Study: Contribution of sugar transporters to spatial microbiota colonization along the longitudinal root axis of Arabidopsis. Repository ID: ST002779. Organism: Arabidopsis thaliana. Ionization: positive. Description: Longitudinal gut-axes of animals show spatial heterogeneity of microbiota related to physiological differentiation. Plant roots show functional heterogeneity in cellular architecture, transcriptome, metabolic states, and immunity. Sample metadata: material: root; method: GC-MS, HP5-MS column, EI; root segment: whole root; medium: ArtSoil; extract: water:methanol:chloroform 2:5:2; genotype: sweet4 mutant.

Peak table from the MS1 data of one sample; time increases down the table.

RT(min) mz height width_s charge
6.88 141.1 6.7e3 2 -
6.88 94.1 6.5e3 1 -
6.88 93.0 4.5e3 2 -
6.88 108.0 4.4e3 2 -
6.88 114.0 3.2e3 2 -
6.91 207.0 9.6e3 1 1
6.91 191.0 3.7e3 2 1
6.92 325.1 2.0e4 1 1
6.92 265.0 7.9e3 1 1
6.92 248.9 5.0e3 1 1
6.92 193.0 4.6e3 1 1
6.93 228.0 6.2e3 1 1
6.93 129.0 3.0e3 2 -
6.94 81.1 1.0e4 2 -
6.94 95.1 6.9e3 2 -
6.94 80.0 5.7e3 2 -
6.94 108.0 4.3e3 2 -
6.94 87.0 1.7e4 2 -
6.94 126.1 1.5e4 2 -
6.94 139.1 1.5e4 1 1
6.94 82.1 1.3e4 1 -
6.94 96.1 1.2e4 1 -
6.94 124.1 9.8e3 1 1
6.94 122.1 8.5e3 1 -
6.94 67.0 8.2e3 2 -
6.94 138.1 8.0e3 1 -
6.94 141.1 7.7e3 1 -
6.94 123.1 6.7e3 1 -
6.94 94.1 6.3e3 1 -
6.94 68.1 5.3e3 2 -
6.94 98.1 5.1e3 2 -
6.94 111.1 4.4e3 2 -
6.94 93.0 4.1e3 2 -
6.94 112.0 4.0e3 2 -
6.94 101.0 3.4e3 2 -
6.94 121.1 3.2e3 1 -
6.96 115.0 3.4e3 4 -
6.98 251.1 1.1e4 2 -
6.98 113.0 7.7e3 2 -
6.99 171.1 9.4e3 2 1
6.99 142.1 1.9e4 2 -
6.99 210.0 8.7e3 2 -
6.99 68.0 7.5e3 2 -
6.99 212.1 6.5e3 2 1
6.99 109.0 5.2e3 2 -
6.99 195.0 3.1e3 2 -
6.99 120.0 2.9e3 2 -
6.99 252.0 2.8e3 2 -
6.99 211.1 1.9e4 2 -
6.99 156.0 4.8e3 1 1
6.99 114.0 3.9e3 2 -
6.99 220.0 3.9e3 2 -
6.99 99.0 3.2e3 2 -
7.00 190.0 5.6e3 1 -
7.00 219.0 3.2e3 1 -
7.01 145.0 3.1e3 2 -
7.01 173.0 3.3e3 1 1
7.03 125.0 1.0e4 1 -
7.03 169.0 7.2e3 1 -
7.03 95.0 3.3e3 2 -
7.04 225.0 3.3e3 1 -
7.07 167.1 2.6e4 2 1
7.07 150.0 7.3e3 2 -
7.13 115.0 2.0e4 2 -
7.13 66.0 2.0e4 2 -
7.13 118.0 1.7e4 2 -
7.13 116.0 1.4e4 2 -
7.13 61.0 1.4e4 2 1
7.13 71.1 1.2e4 2 -
7.13 164.0 8.6e3 2 -
7.13 188.0 8.2e3 1 -
7.13 158.0 7.8e3 1 -
7.13 99.0 6.1e3 2 -
7.13 114.0 4.7e3 2 -
7.13 113.0 4.6e3 2 -
7.13 151.0 4.1e3 2 -
7.13 189.1 3.9e3 2 -
7.13 165.0 3.9e3 2 -
7.13 175.0 1.3e4 1 -
7.13 144.0 1.2e4 1 -
7.13 176.0 7.3e3 2 -
7.13 129.0 3.1e3 2 -
7.14 143.0 6.5e3 4 -
7.14 177.0 8.8e3 2 1
7.14 219.1 7.8e3 1 -
7.15 250.9 3.7e3 1 1
7.15 339.0 3.0e3 2 -
7.16 81.0 6.9e3 2 -
7.16 111.0 5.5e3 2 -
7.17 98.0 2.9e3 2 -
7.17 112.0 2.8e3 2 -
7.17 142.1 2.4e4 3 -
7.17 113.1 6.3e3 2 -
7.17 84.1 3.3e3 2 -
7.17 117.0 1.0e4 2 -
7.20 116.0 4.2e3 2 -
7.21 71.1 1.8e4 2 -
7.21 101.0 6.7e3 2 -
7.21 129.0 4.2e3 2 -
7.21 173.0 3.3e3 2 -
